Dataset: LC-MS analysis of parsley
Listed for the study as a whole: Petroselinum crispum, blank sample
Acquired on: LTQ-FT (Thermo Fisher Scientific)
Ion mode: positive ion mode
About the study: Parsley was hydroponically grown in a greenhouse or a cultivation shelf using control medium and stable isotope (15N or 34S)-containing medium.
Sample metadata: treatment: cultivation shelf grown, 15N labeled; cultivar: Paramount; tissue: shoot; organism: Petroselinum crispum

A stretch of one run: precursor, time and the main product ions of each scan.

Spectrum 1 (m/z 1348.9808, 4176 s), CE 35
pico 551.9794 intens. 51.8
pico 628.3530 intens. 55.4
pico 629.3605 intens. 30.3
pico 922.1910 intens. 51.4
pico 945.5720 intens. 34.4
pico 961.5535 intens. 18.7
pico 968.1086 intens. 38.8
pico 1028.7465 intens. 22.6
pico 1100.7789 intens. 47.4
pico 1140.9968 intens. 100.0
pico 1141.7999 intens. 45.6
pico 1177.5375 intens. 19.7
pico 1228.2644 intens. 57.4
pico 1332.4583 intens. 22.5

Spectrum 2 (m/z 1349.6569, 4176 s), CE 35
pico 495.0454 intens. 13.4
pico 501.4825 intens. 18.0
pico 565.2527 intens. 20.9
pico 595.5487 intens. 39.1
pico 611.0385 intens. 36.9
pico 628.8726 intens. 16.5
pico 648.3394 intens. 24.4
pico 749.5437 intens. 17.4
pico 796.2740 intens. 16.4
pico 1063.3169 intens. 13.5
pico 1084.0920 intens. 100.0
pico 1234.7610 intens. 80.6
pico 1259.5311 intens. 28.0
pico 1272.6766 intens. 10.1
pico 1307.6089 intens. 24.9
pico 1327.8256 intens. 40.9
pico 1328.4634 intens. 16.4
pico 1330.4766 intens. 44.0

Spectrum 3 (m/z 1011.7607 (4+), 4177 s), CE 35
pico 777.4932 intens. 24.3
pico 922.3240 intens. 44.1
pico 923.1173 intens. 32.8
pico 931.3425 intens. 16.8
pico 955.8246 intens. 57.6
pico 992.5134 intens. 19.6
pico 993.5519 intens. 15.8
pico 1084.5087 intens. 14.6
pico 1089.3125 intens. 81.2
pico 1090.2094 intens. 35.0
pico 1091.1187 intens. 29.3
pico 1091.8243 intens. 65.3
pico 1138.3210 intens. 26.3
pico 1139.0413 intens. 35.1
pico 1140.8164 intens. 42.8
pico 1141.5696 intens. 26.4
pico 1177.3442 intens. 80.4
pico 1227.0220 intens. 100.0

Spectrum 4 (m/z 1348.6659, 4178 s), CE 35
pico 721.4487 intens. 16.0
pico 782.3645 intens. 10.7
pico 934.5281 intens. 26.6
pico 991.9414 intens. 26.0
pico 1048.8101 intens. 11.5
pico 1063.1624 intens. 11.4
pico 1214.4246 intens. 21.4
pico 1264.3352 intens. 100.0
pico 1311.6899 intens. 46.6
pico 1316.0100 intens. 20.8
pico 1318.9175 intens. 6.8
pico 1321.3052 intens. 13.3
pico 1329.5868 intens. 12.8

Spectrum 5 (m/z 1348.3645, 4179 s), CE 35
pico 584.5296 intens. 100.0
pico 861.7300 intens. 25.9
pico 902.0968 intens. 28.8
pico 1044.3248 intens. 15.4
pico 1048.7927 intens. 31.4
pico 1069.6467 intens. 33.3
pico 1153.7499 intens. 68.8
pico 1155.0948 intens. 67.7
pico 1227.1968 intens. 46.3
pico 1261.9432 intens. 42.0
pico 1295.7842 intens. 79.3
pico 1329.2001 intens. 27.3
pico 1330.6663 intens. 42.5

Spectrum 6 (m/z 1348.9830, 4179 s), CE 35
pico 599.0996 intens. 25.6
pico 733.4882 intens. 18.8
pico 1017.3844 intens. 76.3
pico 1051.2334 intens. 51.6
pico 1083.1848 intens. 64.7
pico 1089.4548 intens. 100.0
pico 1090.2637 intens. 86.1
pico 1103.5220 intens. 48.2
pico 1133.0297 intens. 18.5
pico 1169.4004 intens. 21.9
pico 1239.6625 intens. 26.0
pico 1255.2174 intens. 60.2
pico 1276.4927 intens. 25.6
pico 1277.6368 intens. 44.3
pico 1279.4092 intens. 31.3
pico 1304.5200 intens. 27.1
pico 1306.3706 intens. 24.7
pico 1315.7629 intens. 26.5

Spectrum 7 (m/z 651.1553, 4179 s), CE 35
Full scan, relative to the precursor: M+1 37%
pico 271.0962 intens. 100.0
pico 403.2817 intens. 2.1
pico 433.0158 intens. 6.5
pico 475.1019 intens. 1.8
pico 494.3287 intens. 1.1
pico 500.1442 intens. 2.5
pico 501.2595 intens. 1.5
pico 519.2579 intens. 60.2
pico 524.9753 intens. 1.3
pico 526.2477 intens. 4.5
pico 565.0861 intens. 6.3
pico 574.4935 intens. 1.1
pico 600.5393 intens. 1.5
pico 618.2545 intens. 12.1
pico 619.3864 intens. 2.1
pico 632.3318 intens. 7.2
pico 633.3375 intens. 4.0

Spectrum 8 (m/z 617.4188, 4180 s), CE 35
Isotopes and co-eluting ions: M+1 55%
pico 207.1946 intens. 3.8
pico 221.1487 intens. 11.9
pico 223.0915 intens. 3.6
pico 225.2223 intens. 5.1
pico 237.0042 intens. 3.0
pico 249.2485 intens. 2.9
pico 299.2620 intens. 2.9
pico 377.4230 intens. 2.6
pico 413.3175 intens. 3.0
pico 431.4453 intens. 3.3
pico 459.4178 intens. 4.0
pico 507.3696 intens. 2.6
pico 511.4559 intens. 3.5
pico 525.5244 intens. 100.0
pico 563.5081 intens. 6.1
pico 573.3469 intens. 2.5
pico 581.4304 intens. 11.3
pico 599.4868 intens. 44.6

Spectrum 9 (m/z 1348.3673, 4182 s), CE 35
pico 588.6039 intens. 35.1
pico 628.9704 intens. 21.8
pico 665.7216 intens. 40.9
pico 789.3344 intens. 34.3
pico 825.5996 intens. 18.8
pico 857.7131 intens. 41.2
pico 872.3420 intens. 97.4
pico 1032.6221 intens. 24.6
pico 1089.2234 intens. 23.6
pico 1138.4458 intens. 100.0
pico 1141.8629 intens. 84.8
pico 1149.0684 intens. 42.1
pico 1186.5371 intens. 44.4
pico 1236.2800 intens. 77.5
pico 1261.6948 intens. 15.7
pico 1286.2822 intens. 52.7
pico 1288.3768 intens. 16.7
pico 1311.3856 intens. 35.0

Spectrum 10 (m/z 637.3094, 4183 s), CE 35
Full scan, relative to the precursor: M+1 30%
pico 209.0480 intens. 4.3
pico 235.1313 intens. 3.7
pico 239.3032 intens. 2.9
pico 277.0815 intens. 1.8
pico 297.1736 intens. 4.7
pico 315.1620 intens. 12.6
pico 359.2758 intens. 31.6
pico 385.3350 intens. 7.3
pico 403.2540 intens. 12.0
pico 425.2638 intens. 100.0
pico 453.3198 intens. 53.1
pico 475.3533 intens. 2.1
pico 489.3419 intens. 4.2
pico 506.5978 intens. 10.5
pico 507.2789 intens. 34.7
pico 561.4325 intens. 8.0
pico 618.6846 intens. 5.6
pico 619.6135 intens. 5.6

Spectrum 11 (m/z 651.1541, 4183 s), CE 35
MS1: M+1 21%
pico 271.0978 intens. 100.0
pico 402.9767 intens. 1.2
pico 433.1422 intens. 6.3
pico 475.1100 intens. 2.2
pico 501.2418 intens. 2.2
pico 519.1769 intens. 61.3
pico 525.3251 intens. 1.1
pico 526.2870 intens. 8.6
pico 565.2336 intens. 5.6
pico 600.2969 intens. 1.4
pico 617.6202 intens. 1.7
pico 618.3223 intens. 9.9
pico 619.2913 intens. 3.0
pico 632.3831 intens. 6.6
pico 633.4587 intens. 4.7

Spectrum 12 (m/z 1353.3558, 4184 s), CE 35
pico 596.2960 intens. 27.8
pico 669.1298 intens. 91.0
pico 891.5383 intens. 45.9
pico 1042.3547 intens. 25.6
pico 1075.1492 intens. 28.6
pico 1140.4696 intens. 100.0
pico 1173.5806 intens. 74.0
pico 1192.5071 intens. 56.1
pico 1264.7673 intens. 29.9
pico 1309.1147 intens. 57.3
pico 1347.2356 intens. 41.2

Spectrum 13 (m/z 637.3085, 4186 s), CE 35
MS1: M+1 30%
pico 191.2132 intens. 4.0
pico 209.0335 intens. 8.5
pico 239.0400 intens. 5.1
pico 297.1412 intens. 7.6
pico 315.1901 intens. 18.6
pico 326.2632 intens. 4.5
pico 359.1942 intens. 50.1
pico 385.2716 intens. 9.4
pico 403.3001 intens. 13.5
pico 413.2600 intens. 4.6
pico 425.2283 intens. 100.0
pico 453.2920 intens. 49.8
pico 489.3817 intens. 14.1
pico 506.3394 intens. 7.8
pico 507.3270 intens. 57.1
pico 561.4272 intens. 8.8
pico 618.4273 intens. 3.9
pico 619.4537 intens. 6.8

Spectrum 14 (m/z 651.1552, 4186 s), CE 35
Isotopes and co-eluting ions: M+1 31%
pico 271.0521 intens. 100.0
pico 403.0623 intens. 1.6
pico 433.0859 intens. 5.2
pico 475.2271 intens. 2.0
pico 494.5604 intens. 1.2
pico 501.0916 intens. 2.4
pico 503.2379 intens. 2.2
pico 519.2239 intens. 61.3
pico 525.2026 intens. 1.2
pico 526.3087 intens. 3.3
pico 565.2133 intens. 3.4
pico 607.2453 intens. 1.0
pico 618.2534 intens. 6.3
pico 619.4151 intens. 2.1
pico 632.3671 intens. 3.2
pico 633.4392 intens. 5.8

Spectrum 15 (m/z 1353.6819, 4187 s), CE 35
pico 508.2793 intens. 19.1
pico 641.4374 intens. 22.0
pico 1091.4226 intens. 100.0
pico 1127.3196 intens. 27.2
pico 1138.5082 intens. 29.4
pico 1173.4021 intens. 29.8
pico 1190.5670 intens. 31.6
pico 1213.5735 intens. 14.5
pico 1227.0176 intens. 18.1
pico 1228.8337 intens. 80.0
pico 1291.2527 intens. 24.4
pico 1336.3807 intens. 46.7

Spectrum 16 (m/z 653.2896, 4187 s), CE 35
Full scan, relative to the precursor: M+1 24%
pico 271.1022 intens. 100.0
pico 272.0372 intens. 92.7
pico 273.0414 intens. 26.7
pico 404.2845 intens. 9.9
pico 441.0940 intens. 41.6
pico 469.3134 intens. 21.4
pico 479.2473 intens. 6.8
pico 499.3965 intens. 8.3
pico 518.9820 intens. 22.6
pico 520.2282 intens. 78.8
pico 521.1688 intens. 50.4
pico 525.2820 intens. 7.3
pico 533.0839 intens. 8.3
pico 609.5967 intens. 8.8
pico 611.2176 intens. 7.7
pico 634.2504 intens. 23.9
pico 634.9937 intens. 17.4
pico 635.6151 intens. 40.6

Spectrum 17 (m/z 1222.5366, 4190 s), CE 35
pico 534.0543 intens. 10.6
pico 564.4261 intens. 6.8
pico 766.2753 intens. 7.1
pico 778.0120 intens. 13.7
pico 846.0764 intens. 7.7
pico 867.4904 intens. 7.6
pico 870.1825 intens. 6.3
pico 878.1586 intens. 7.5
pico 890.0355 intens. 19.3
pico 978.0120 intens. 19.5
pico 978.8854 intens. 6.7
pico 990.2153 intens. 57.3
pico 991.0662 intens. 10.5
pico 1086.3264 intens. 9.1
pico 1089.6279 intens. 6.7
pico 1090.2633 intens. 100.0
pico 1091.1287 intens. 8.1
pico 1115.8480 intens. 6.3

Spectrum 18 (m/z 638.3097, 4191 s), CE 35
pico 209.0978 intens. 5.0
pico 239.0707 intens. 4.6
pico 297.1218 intens. 4.9
pico 315.0856 intens. 17.2
pico 359.2078 intens. 45.4
pico 360.3110 intens. 6.2
pico 385.2505 intens. 9.1
pico 386.2632 intens. 4.8
pico 403.1520 intens. 14.5
pico 425.2640 intens. 100.0
pico 426.2761 intens. 16.5
pico 453.2913 intens. 50.0
pico 454.3984 intens. 9.4
pico 489.3289 intens. 9.2
pico 507.2630 intens. 64.7
pico 508.2620 intens. 18.3
pico 561.3338 intens. 7.3
pico 619.4954 intens. 6.0

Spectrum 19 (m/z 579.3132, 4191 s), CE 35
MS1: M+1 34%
pico 241.1274 intens. 16.0
pico 267.3013 intens. 20.6
pico 269.1093 intens. 28.2
pico 293.1875 intens. 16.3
pico 311.2732 intens. 19.9
pico 321.2617 intens. 24.1
pico 339.1888 intens. 30.4
pico 367.2886 intens. 48.6
pico 377.3102 intens. 14.7
pico 395.3234 intens. 33.9
pico 435.3049 intens. 32.4
pico 498.8468 intens. 14.8
pico 501.4234 intens. 18.2
pico 505.2372 intens. 19.9
pico 525.3682 intens. 15.7
pico 543.4821 intens. 52.3
pico 560.4622 intens. 17.3
pico 561.4405 intens. 100.0

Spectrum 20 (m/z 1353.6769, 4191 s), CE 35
pico 788.0444 intens. 15.5
pico 869.2468 intens. 32.7
pico 1021.4868 intens. 49.6
pico 1022.7045 intens. 31.2
pico 1091.4750 intens. 40.8
pico 1158.6389 intens. 57.6
pico 1335.5789 intens. 100.0

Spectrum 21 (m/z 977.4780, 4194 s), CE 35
pico 563.3630 intens. 1.7
pico 666.5311 intens. 4.8
pico 667.4542 intens. 28.8
pico 684.7590 intens. 10.2
pico 685.4437 intens. 40.5
pico 733.3849 intens. 1.4
pico 738.7925 intens. 1.6
pico 739.7530 intens. 5.3
pico 796.4503 intens. 1.6
pico 797.5164 intens. 6.4
pico 814.5492 intens. 19.0
pico 815.5296 intens. 100.0
pico 829.4759 intens. 4.2
pico 846.2190 intens. 1.9
pico 847.4567 intens. 16.9
pico 900.3557 intens. 1.7
pico 901.5381 intens. 6.8
pico 959.4006 intens. 5.6

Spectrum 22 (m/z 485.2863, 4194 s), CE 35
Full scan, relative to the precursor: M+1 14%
pico 192.9827 intens. 10.4
pico 268.9967 intens. 12.8
pico 313.2993 intens. 12.2
pico 359.1991 intens. 24.9
pico 371.6760 intens. 22.6
pico 396.9384 intens. 19.7
pico 409.2200 intens. 13.7
pico 427.1986 intens. 24.2
pico 439.2023 intens. 28.4
pico 444.1415 intens. 13.4
pico 453.0847 intens. 14.4
pico 463.0047 intens. 10.6
pico 466.1106 intens. 36.6
pico 467.1154 intens. 100.0
pico 468.5007 intens. 15.6
pico 473.0861 intens. 10.7
pico 475.7849 intens. 24.8
pico 476.4896 intens. 10.8

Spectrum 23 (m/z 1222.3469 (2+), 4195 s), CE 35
pico 646.3158 intens. 4.2
pico 654.2328 intens. 4.6
pico 665.8150 intens. 4.7
pico 667.3416 intens. 4.9
pico 766.0668 intens. 10.5
pico 778.0306 intens. 4.6
pico 866.4517 intens. 5.1
pico 878.1106 intens. 6.9
pico 879.1307 intens. 5.0
pico 890.1278 intens. 26.1
pico 897.6786 intens. 4.4
pico 978.1208 intens. 19.9
pico 990.1045 intens. 45.0
pico 991.4159 intens. 7.2
pico 1090.1394 intens. 100.0
pico 1091.1719 intens. 10.4
pico 1213.9800 intens. 5.5
pico 1327.3488 intens. 9.7

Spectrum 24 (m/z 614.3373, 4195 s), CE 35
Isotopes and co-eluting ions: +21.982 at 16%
pico 325.3868 intens. 16.7
pico 345.0574 intens. 17.1
pico 360.4281 intens. 15.8
pico 454.4105 intens. 17.2
pico 479.3236 intens. 21.4
pico 483.5921 intens. 23.2
pico 497.2181 intens. 17.0
pico 533.4858 intens. 37.8
pico 551.6385 intens. 15.5
pico 555.2754 intens. 29.2
pico 562.8237 intens. 16.9
pico 564.7513 intens. 26.7
pico 569.6357 intens. 17.1
pico 582.7911 intens. 23.8
pico 595.4070 intens. 100.0
pico 596.4025 intens. 73.0
pico 597.2891 intens. 25.8
pico 604.0927 intens. 18.4

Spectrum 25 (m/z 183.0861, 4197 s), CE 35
pico 69.0424 intens. 3.3
pico 99.0363 intens. 2.5
pico 110.9658 intens. 3.1
pico 128.9649 intens. 10.4
pico 141.9028 intens. 9.4
pico 146.9911 intens. 61.4
pico 155.0731 intens. 1.0
pico 164.9859 intens. 100.0

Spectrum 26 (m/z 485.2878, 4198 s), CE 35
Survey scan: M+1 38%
pico 235.2071 intens. 8.1
pico 251.1514 intens. 7.0
pico 313.2247 intens. 10.9
pico 355.1780 intens. 16.4
pico 365.2494 intens. 7.8
pico 382.1626 intens. 14.5
pico 411.0713 intens. 10.1
pico 417.5008 intens. 9.4
pico 418.8213 intens. 9.4
pico 441.4824 intens. 10.5
pico 444.2478 intens. 9.8
pico 449.2918 intens. 14.2
pico 462.9012 intens. 7.1
pico 466.7039 intens. 55.3
pico 467.4591 intens. 100.0
pico 468.3191 intens. 10.2
pico 476.1834 intens. 13.1
pico 476.8757 intens. 11.7

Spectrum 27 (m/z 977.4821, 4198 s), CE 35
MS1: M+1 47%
pico 666.4545 intens. 2.8
pico 667.5391 intens. 32.0
pico 684.7289 intens. 9.1
pico 685.4676 intens. 33.7
pico 721.4767 intens. 1.9
pico 733.4310 intens. 3.0
pico 739.6035 intens. 10.8
pico 779.4973 intens. 1.7
pico 797.5045 intens. 6.8
pico 814.6237 intens. 26.0
pico 815.5602 intens. 100.0
pico 829.6452 intens. 2.0
pico 846.4335 intens. 1.7
pico 847.4222 intens. 15.0
pico 893.3388 intens. 2.0
pico 901.6203 intens. 4.7
pico 958.5132 intens. 2.9
pico 959.6067 intens. 4.5

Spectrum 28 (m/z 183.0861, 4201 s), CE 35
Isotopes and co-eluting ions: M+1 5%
pico 68.9377 intens. 3.5
pico 86.9456 intens. 1.1
pico 98.9146 intens. 2.8
pico 110.9138 intens. 3.7
pico 123.0157 intens. 1.4
pico 128.9282 intens. 10.7
pico 141.8331 intens. 8.4
pico 146.9546 intens. 57.9
pico 164.9588 intens. 100.0

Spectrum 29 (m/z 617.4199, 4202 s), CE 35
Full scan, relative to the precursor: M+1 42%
pico 197.2284 intens. 4.1
pico 207.0760 intens. 4.0
pico 221.0722 intens. 12.6
pico 225.0657 intens. 2.9
pico 235.0678 intens. 2.9
pico 299.3187 intens. 6.7
pico 364.1832 intens. 2.9
pico 373.3917 intens. 2.6
pico 377.3313 intens. 2.4
pico 391.4293 intens. 2.6
pico 409.3176 intens. 2.5
pico 459.3661 intens. 3.9
pico 507.4083 intens. 2.8
pico 525.4515 intens. 100.0
pico 545.3812 intens. 2.4
pico 581.3517 intens. 10.9
pico 598.5850 intens. 3.3
pico 599.5536 intens. 31.9

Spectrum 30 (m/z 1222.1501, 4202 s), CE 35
pico 654.1509 intens. 10.7
pico 666.2219 intens. 12.1
pico 755.1313 intens. 6.0
pico 765.9008 intens. 6.6
pico 778.1036 intens. 9.1
pico 779.1997 intens. 9.6
pico 871.5955 intens. 7.2
pico 878.1943 intens. 15.9
pico 890.1174 intens. 12.8
pico 978.1310 intens. 18.2
pico 990.1014 intens. 52.8
pico 991.0604 intens. 13.2
pico 1024.7424 intens. 6.1
pico 1090.1766 intens. 100.0
pico 1091.0903 intens. 8.8
pico 1185.2495 intens. 5.8
pico 1203.4126 intens. 11.3
pico 1204.1577 intens. 6.8

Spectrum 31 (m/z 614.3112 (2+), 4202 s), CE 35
pico 385.2153 intens. 10.0
pico 404.9512 intens. 10.6
pico 424.3374 intens. 10.5
pico 449.6611 intens. 11.2
pico 482.6335 intens. 11.9
pico 523.2095 intens. 10.7
pico 528.4506 intens. 12.7
pico 540.3768 intens. 16.5
pico 543.8405 intens. 12.8
pico 546.9984 intens. 13.1
pico 552.8207 intens. 10.6
pico 568.0259 intens. 22.2
pico 569.3334 intens. 19.3
pico 577.0833 intens. 16.9
pico 595.2078 intens. 23.4
pico 596.4841 intens. 100.0
pico 600.7064 intens. 19.9
pico 857.9969 intens. 11.7

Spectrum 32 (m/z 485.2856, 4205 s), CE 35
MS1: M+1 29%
pico 239.0063 intens. 10.6
pico 267.0916 intens. 10.8
pico 299.1868 intens. 11.1
pico 382.2992 intens. 24.6
pico 393.1874 intens. 13.6
pico 411.3324 intens. 10.2
pico 421.3226 intens. 10.6
pico 439.3701 intens. 20.7
pico 441.3336 intens. 14.6
pico 444.0597 intens. 13.5
pico 446.4157 intens. 16.8
pico 448.2074 intens. 9.9
pico 453.4402 intens. 10.0
pico 457.4728 intens. 16.0
pico 466.4090 intens. 25.3
pico 467.4174 intens. 100.0
pico 469.2625 intens. 9.1
pico 476.2468 intens. 45.6

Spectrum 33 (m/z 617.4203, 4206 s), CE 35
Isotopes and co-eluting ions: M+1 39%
pico 221.2187 intens. 18.6
pico 223.1758 intens. 4.2
pico 224.9948 intens. 7.3
pico 233.1808 intens. 4.0
pico 235.0879 intens. 4.1
pico 247.0132 intens. 3.6
pico 299.2473 intens. 3.9
pico 364.3512 intens. 8.3
pico 375.2452 intens. 5.1
pico 390.7343 intens. 3.3
pico 507.6713 intens. 3.7
pico 511.3765 intens. 4.9
pico 525.5494 intens. 100.0
pico 543.5371 intens. 4.2
pico 563.5444 intens. 3.7
pico 581.5670 intens. 10.4
pico 598.4592 intens. 8.5
pico 599.4592 intens. 39.9

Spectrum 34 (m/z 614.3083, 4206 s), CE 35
pico 432.0965 intens. 31.4
pico 465.0115 intens. 25.8
pico 472.5767 intens. 23.0
pico 483.0641 intens. 21.6
pico 532.7945 intens. 63.4
pico 549.5715 intens. 19.4
pico 553.2527 intens. 22.3
pico 568.4113 intens. 19.3
pico 573.0602 intens. 26.9
pico 576.4024 intens. 33.7
pico 579.4247 intens. 22.2
pico 585.4063 intens. 23.0
pico 593.5577 intens. 25.7
pico 595.4826 intens. 54.4
pico 596.3604 intens. 100.0
pico 597.2384 intens. 35.8
pico 604.7390 intens. 20.5
pico 605.9098 intens. 22.1

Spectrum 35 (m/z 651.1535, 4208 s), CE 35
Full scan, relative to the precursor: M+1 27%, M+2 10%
pico 271.1016 intens. 100.0
pico 373.3095 intens. 1.3
pico 403.2301 intens. 3.1
pico 433.2774 intens. 4.2
pico 475.2507 intens. 3.7
pico 501.2628 intens. 1.1
pico 519.1608 intens. 65.7
pico 521.2274 intens. 1.2
pico 564.9907 intens. 5.1
pico 618.0679 intens. 1.1
pico 619.2495 intens. 1.6
pico 632.7242 intens. 3.0
pico 633.5547 intens. 3.3
pico 634.6502 intens. 1.1

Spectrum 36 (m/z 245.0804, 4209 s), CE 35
pico 188.9943 intens. 100.0
pico 207.0784 intens. 5.0
pico 226.9448 intens. 2.3

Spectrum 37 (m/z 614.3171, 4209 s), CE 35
pico 305.0691 intens. 11.1
pico 379.4186 intens. 24.6
pico 382.3480 intens. 10.8
pico 386.2404 intens. 13.5
pico 432.0140 intens. 15.1
pico 479.4559 intens. 16.7
pico 515.2782 intens. 11.7
pico 553.4727 intens. 28.2
pico 567.2293 intens. 10.1
pico 570.3948 intens. 18.8
pico 572.0201 intens. 13.7
pico 576.2653 intens. 10.9
pico 583.4604 intens. 13.2
pico 595.4804 intens. 94.9
pico 596.5054 intens. 100.0
pico 597.4743 intens. 29.7
pico 601.3195 intens. 26.5
pico 604.6552 intens. 17.7

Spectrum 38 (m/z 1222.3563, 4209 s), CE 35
pico 666.0549 intens. 11.5
pico 778.0304 intens. 15.6
pico 866.7825 intens. 10.5
pico 870.2739 intens. 10.1
pico 878.0681 intens. 55.7
pico 879.2605 intens. 15.0
pico 890.1686 intens. 24.7
pico 909.5950 intens. 12.6
pico 957.8899 intens. 12.8
pico 970.2139 intens. 13.8
pico 978.1249 intens. 52.1
pico 990.1610 intens. 87.5
pico 1090.0720 intens. 100.0
pico 1091.1515 intens. 41.5
pico 1165.5170 intens. 13.3
pico 1177.7402 intens. 7.8
pico 1203.6962 intens. 16.6
pico 1206.5371 intens. 13.8

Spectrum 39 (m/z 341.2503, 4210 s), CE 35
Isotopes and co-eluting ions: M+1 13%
pico 109.0439 intens. 2.2
pico 121.1336 intens. 4.0
pico 135.1097 intens. 3.0
pico 147.0234 intens. 1.6
pico 149.1233 intens. 1.9
pico 161.0864 intens. 2.9
pico 163.1659 intens. 1.2
pico 175.1129 intens. 1.9
pico 203.2213 intens. 1.3
pico 231.1787 intens. 1.8
pico 245.1935 intens. 2.4
pico 247.3062 intens. 4.2
pico 271.3112 intens. 1.3
pico 283.2031 intens. 1.4
pico 299.2245 intens. 2.7
pico 305.2332 intens. 2.9
pico 313.2609 intens. 1.4
pico 323.2535 intens. 100.0

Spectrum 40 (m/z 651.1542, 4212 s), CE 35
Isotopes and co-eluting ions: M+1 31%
pico 184.8788 intens. 1.1
pico 241.2293 intens. 1.1
pico 271.0906 intens. 100.0
pico 373.2747 intens. 1.2
pico 403.3093 intens. 2.0
pico 433.1754 intens. 7.8
pico 475.2881 intens. 3.9
pico 501.1232 intens. 1.1
pico 519.2581 intens. 59.7
pico 521.1285 intens. 1.2
pico 565.2476 intens. 6.4
pico 632.6191 intens. 4.1
pico 633.4621 intens. 4.8

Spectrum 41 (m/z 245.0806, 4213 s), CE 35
pico 188.9377 intens. 100.0
pico 207.0165 intens. 4.3
pico 227.0245 intens. 2.3

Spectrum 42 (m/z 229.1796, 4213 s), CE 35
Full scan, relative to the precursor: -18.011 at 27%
pico 95.0631 intens. 2.5
pico 97.0087 intens. 2.3
pico 108.9992 intens. 3.6
pico 110.1195 intens. 4.1
pico 120.0885 intens. 1.9
pico 134.0456 intens. 2.4
pico 148.1296 intens. 2.0
pico 152.0829 intens. 3.7
pico 155.0635 intens. 3.5
pico 171.1389 intens. 1.9
pico 175.2140 intens. 3.6
pico 176.1110 intens. 58.8
pico 183.0552 intens. 2.7
pico 186.9753 intens. 3.3
pico 194.1317 intens. 100.0
pico 201.0476 intens. 3.5
pico 211.1383 intens. 67.0
pico 212.1037 intens. 66.8

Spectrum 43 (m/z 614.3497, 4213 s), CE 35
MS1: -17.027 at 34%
pico 235.0963 intens. 7.8
pico 363.3296 intens. 9.4
pico 369.3336 intens. 7.8
pico 395.3974 intens. 8.1
pico 407.0934 intens. 13.3
pico 408.9926 intens. 14.0
pico 461.7919 intens. 13.0
pico 465.7203 intens. 8.4
pico 528.5966 intens. 8.2
pico 532.9842 intens. 15.7
pico 533.7714 intens. 12.8
pico 553.3397 intens. 8.3
pico 568.2252 intens. 19.7
pico 570.3494 intens. 7.8
pico 571.6959 intens. 10.8
pico 595.7382 intens. 100.0
pico 596.6357 intens. 19.9
pico 597.6617 intens. 19.9

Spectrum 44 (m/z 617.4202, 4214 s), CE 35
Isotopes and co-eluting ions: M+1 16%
pico 207.1023 intens. 2.8
pico 221.0227 intens. 11.3
pico 223.1275 intens. 3.6
pico 225.1443 intens. 4.2
pico 233.1396 intens. 2.8
pico 364.2661 intens. 3.6
pico 367.3310 intens. 2.9
pico 373.3474 intens. 2.9
pico 377.3710 intens. 2.9
pico 391.3512 intens. 3.7
pico 459.2831 intens. 5.0
pico 505.4680 intens. 2.7
pico 511.6591 intens. 4.6
pico 525.4759 intens. 100.0
pico 563.5736 intens. 2.7
pico 581.6575 intens. 7.7
pico 598.4260 intens. 5.7
pico 599.5751 intens. 48.8

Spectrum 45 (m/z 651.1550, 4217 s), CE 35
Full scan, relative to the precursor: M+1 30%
pico 271.1024 intens. 100.0
pico 313.1650 intens. 2.4
pico 341.3348 intens. 1.3
pico 403.1983 intens. 2.6
pico 433.2171 intens. 6.3
pico 475.3138 intens. 3.1
pico 501.2366 intens. 1.1
pico 519.1861 intens. 67.8
pico 521.3509 intens. 1.2
pico 565.1988 intens. 3.6
pico 618.4581 intens. 1.0
pico 632.5464 intens. 5.8
pico 633.3396 intens. 5.9

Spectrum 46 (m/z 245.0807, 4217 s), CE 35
pico 188.9780 intens. 100.0
pico 207.0797 intens. 5.2
pico 227.1222 intens. 2.3

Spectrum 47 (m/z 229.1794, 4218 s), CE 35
pico 95.0160 intens. 2.4
pico 96.0375 intens. 2.4
pico 97.0649 intens. 3.1
pico 98.0505 intens. 1.9
pico 109.1128 intens. 3.7
pico 110.0995 intens. 3.6
pico 112.0446 intens. 1.8
pico 152.1272 intens. 3.1
pico 155.0535 intens. 4.2
pico 175.0027 intens. 2.1
pico 176.0737 intens. 59.9
pico 182.9989 intens. 2.9
pico 187.0928 intens. 2.9
pico 194.0209 intens. 100.0
pico 201.0328 intens. 3.8
pico 211.1616 intens. 73.7
pico 212.0928 intens. 62.8
pico 214.2311 intens. 1.7

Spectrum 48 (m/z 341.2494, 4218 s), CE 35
pico 109.0526 intens. 1.5
pico 121.0339 intens. 3.0
pico 135.0228 intens. 2.7
pico 146.9525 intens. 2.9
pico 149.0613 intens. 2.7
pico 151.1594 intens. 1.4
pico 161.1159 intens. 1.7
pico 163.0441 intens. 1.1
pico 175.0333 intens. 2.2
pico 186.9878 intens. 1.2
pico 217.1864 intens. 1.9
pico 231.1030 intens. 1.9
pico 247.2650 intens. 4.7
pico 283.2627 intens. 1.5
pico 295.1438 intens. 1.8
pico 299.1877 intens. 2.0
pico 313.2814 intens. 1.2
pico 323.2611 intens. 100.0

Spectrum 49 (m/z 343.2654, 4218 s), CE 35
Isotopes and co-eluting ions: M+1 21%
pico 247.2241 intens. 1.8
pico 307.2802 intens. 3.9
pico 311.3201 intens. 1.0
pico 325.2860 intens. 100.0

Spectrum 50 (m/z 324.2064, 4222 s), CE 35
pico 212.0578 intens. 3.1
pico 268.1612 intens. 100.0

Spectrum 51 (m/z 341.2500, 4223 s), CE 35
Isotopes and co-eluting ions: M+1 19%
pico 106.9298 intens. 1.3
pico 109.0714 intens. 2.1
pico 121.1036 intens. 3.0
pico 135.1394 intens. 3.0
pico 147.0599 intens. 1.6
pico 149.1548 intens. 1.6
pico 157.0490 intens. 1.3
pico 161.0133 intens. 2.5
pico 175.0238 intens. 1.4
pico 189.1017 intens. 1.5
pico 217.1244 intens. 1.8
pico 231.1757 intens. 1.3
pico 245.1417 intens. 1.5
pico 247.3091 intens. 5.5
pico 295.1831 intens. 1.3
pico 299.3024 intens. 2.3
pico 305.2826 intens. 3.1
pico 323.2739 intens. 100.0

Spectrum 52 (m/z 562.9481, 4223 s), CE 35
pico 325.2169 intens. 10.9
pico 367.1375 intens. 10.2
pico 399.7108 intens. 24.5
pico 405.0800 intens. 26.1
pico 409.1844 intens. 11.3
pico 421.3768 intens. 10.7
pico 454.6750 intens. 11.6
pico 461.8293 intens. 18.0
pico 496.3635 intens. 11.2
pico 505.5122 intens. 14.8
pico 516.3162 intens. 23.2
pico 518.7070 intens. 23.9
pico 527.1557 intens. 12.6
pico 530.2868 intens. 22.0
pico 535.2477 intens. 22.5
pico 544.2215 intens. 100.0
pico 545.3102 intens. 97.4
pico 554.4775 intens. 21.2

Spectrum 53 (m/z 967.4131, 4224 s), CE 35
pico 366.2322 intens. 27.2
pico 657.1812 intens. 18.3
pico 689.5339 intens. 37.0
pico 740.6936 intens. 22.6
pico 747.5755 intens. 33.2
pico 761.3204 intens. 19.5
pico 798.9572 intens. 21.8
pico 851.4677 intens. 33.0
pico 866.6858 intens. 23.1
pico 878.6241 intens. 20.6
pico 890.2562 intens. 42.5
pico 923.4745 intens. 27.3
pico 928.9239 intens. 28.5
pico 931.1422 intens. 52.8
pico 935.0146 intens. 58.3
pico 944.8220 intens. 52.9
pico 948.2823 intens. 86.7
pico 949.2639 intens. 100.0

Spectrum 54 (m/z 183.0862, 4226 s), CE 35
pico 68.9756 intens. 3.4
pico 87.0623 intens. 1.0
pico 99.0247 intens. 3.1
pico 111.0659 intens. 2.8
pico 123.1257 intens. 1.2
pico 129.0566 intens. 10.9
pico 141.8701 intens. 12.4
pico 147.0212 intens. 62.7
pico 164.9621 intens. 100.0

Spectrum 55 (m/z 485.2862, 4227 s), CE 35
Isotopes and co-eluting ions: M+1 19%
pico 311.0588 intens. 22.2
pico 313.2841 intens. 12.3
pico 351.2375 intens. 13.0
pico 352.9092 intens. 9.2
pico 354.8174 intens. 12.1
pico 359.3530 intens. 19.9
pico 413.3069 intens. 11.7
pico 418.4391 intens. 9.6
pico 431.4276 intens. 11.7
pico 444.0334 intens. 21.2
pico 449.2946 intens. 20.6
pico 463.9516 intens. 10.2
pico 466.3355 intens. 17.1
pico 467.1933 intens. 100.0
pico 467.9467 intens. 30.5
pico 468.7677 intens. 20.1
pico 475.7556 intens. 25.0
pico 476.5657 intens. 11.4

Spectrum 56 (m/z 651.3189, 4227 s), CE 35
pico 223.0981 intens. 3.5
pico 271.0574 intens. 100.0
pico 317.3321 intens. 2.5
pico 329.3506 intens. 2.2
pico 341.1647 intens. 3.8
pico 373.2602 intens. 17.3
pico 399.2727 intens. 2.5
pico 403.2104 intens. 2.6
pico 417.2641 intens. 4.7
pico 433.1911 intens. 5.1
pico 475.2264 intens. 2.8
pico 519.1428 intens. 59.8
pico 520.7704 intens. 9.3
pico 521.4609 intens. 19.6
pico 565.0696 intens. 7.4
pico 575.3546 intens. 3.2
pico 607.0146 intens. 2.6
pico 633.2940 intens. 10.1

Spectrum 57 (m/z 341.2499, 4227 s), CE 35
pico 109.1177 intens. 1.5
pico 247.2349 intens. 1.7
pico 307.3227 intens. 3.2
pico 325.3152 intens. 100.0

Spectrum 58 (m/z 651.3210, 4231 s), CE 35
pico 223.0744 intens. 4.2
pico 271.0741 intens. 100.0
pico 317.1580 intens. 3.9
pico 329.2081 intens. 3.7
pico 341.2424 intens. 7.8
pico 373.1915 intens. 26.6
pico 399.3405 intens. 4.0
pico 417.1361 intens. 5.2
pico 433.2328 intens. 4.3
pico 475.2190 intens. 4.7
pico 503.2591 intens. 3.4
pico 519.1679 intens. 65.4
pico 520.2995 intens. 5.1
pico 521.3182 intens. 30.4
pico 565.1709 intens. 8.9
pico 575.5328 intens. 3.3
pico 615.0433 intens. 4.1
pico 633.4586 intens. 9.0

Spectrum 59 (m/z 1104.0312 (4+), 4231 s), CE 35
pico 710.3240 intens. 23.3
pico 775.5444 intens. 18.2
pico 793.2042 intens. 33.8
pico 811.2904 intens. 32.4
pico 855.2969 intens. 12.7
pico 941.0084 intens. 21.2
pico 941.6562 intens. 100.0
pico 989.6725 intens. 20.8
pico 1027.7095 intens. 22.6
pico 1032.3215 intens. 12.3
pico 1067.2856 intens. 16.2
pico 1070.1611 intens. 19.1
pico 1083.6367 intens. 15.9
pico 1085.5613 intens. 21.5
pico 1155.9423 intens. 14.1
pico 1426.3973 intens. 14.5
pico 1676.7928 intens. 22.2
pico 1982.5505 intens. 18.6

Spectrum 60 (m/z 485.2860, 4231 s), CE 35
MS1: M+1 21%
pico 327.3927 intens. 25.6
pico 329.3986 intens. 11.2
pico 375.3960 intens. 12.9
pico 393.3564 intens. 10.9
pico 395.3089 intens. 18.0
pico 421.4103 intens. 11.6
pico 424.4444 intens. 16.3
pico 427.3363 intens. 11.7
pico 429.4868 intens. 10.9
pico 438.8626 intens. 19.3
pico 440.4825 intens. 15.8
pico 449.3629 intens. 17.7
pico 453.1154 intens. 12.3
pico 457.2569 intens. 18.3
pico 463.9497 intens. 17.5
pico 467.1011 intens. 100.0
pico 467.9818 intens. 21.9
pico 470.8758 intens. 14.1
